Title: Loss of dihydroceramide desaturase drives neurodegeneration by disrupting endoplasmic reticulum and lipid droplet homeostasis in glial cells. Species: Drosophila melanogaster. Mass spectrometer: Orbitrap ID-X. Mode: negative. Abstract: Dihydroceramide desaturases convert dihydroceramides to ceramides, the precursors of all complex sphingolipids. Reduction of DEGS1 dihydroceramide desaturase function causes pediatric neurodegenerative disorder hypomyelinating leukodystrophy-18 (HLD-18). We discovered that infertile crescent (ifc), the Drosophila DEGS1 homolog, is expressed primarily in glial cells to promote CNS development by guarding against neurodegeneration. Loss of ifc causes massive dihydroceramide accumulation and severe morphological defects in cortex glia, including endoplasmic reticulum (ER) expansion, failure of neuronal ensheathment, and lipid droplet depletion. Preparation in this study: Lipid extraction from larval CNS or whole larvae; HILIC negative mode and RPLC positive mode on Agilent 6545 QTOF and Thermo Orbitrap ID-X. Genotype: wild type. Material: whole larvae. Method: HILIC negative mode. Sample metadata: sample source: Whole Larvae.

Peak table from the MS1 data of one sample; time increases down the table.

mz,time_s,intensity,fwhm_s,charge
787.534,51,1.4e5,5,-
271.228,51,1.3e5,9,-
209.095,51,1.2e5,5,-
237.186,51,1.1e5,3,-
267.233,51,1.1e5,7,-
299.259,51,1.1e5,7,-
195.139,51,1.0e5,5,-
360.228,51,7.2e4,4,-
453.395,51,7.1e4,3,-
760.517,51,5.4e4,3,-
408.275,51,1.7e5,4,-
344.234,51,1.6e5,4,-
725.496,51,1.5e5,3,-
269.213,51,1.2e5,8,-
412.307,51,6.5e4,6,-
858.524,52,1.6e5,6,-
697.465,52,1.5e5,5,-
192.136,52,1.3e5,5,-
339.326,52,1.3e5,5,-
178.622,52,1.2e5,3,-
187.134,52,9.5e4,11,-
309.280,52,9.2e4,3,-
172.142,52,8.7e4,6,-
370.259,53,1.6e5,4,-
201.991,53,1.5e5,6,-
88.558,53,8.9e4,3,-
270.208,53,8.7e4,5,-
683.450,53,8.6e4,4,-
169.124,53,8.5e4,3,-
102.056,53,7.1e4,5,-
201.986,53,1.6e5,4,-
202.100,53,1.6e5,6,-
695.450,53,1.5e5,3,1
181.160,53,1.3e5,5,-
282.135,53,1.0e5,4,-
242.104,53,8.0e4,4,-
310.239,53,7.7e4,3,-
751.442,53,6.5e4,5,-
183.619,53,2.0e5,4,-
186.041,53,1.7e5,5,-
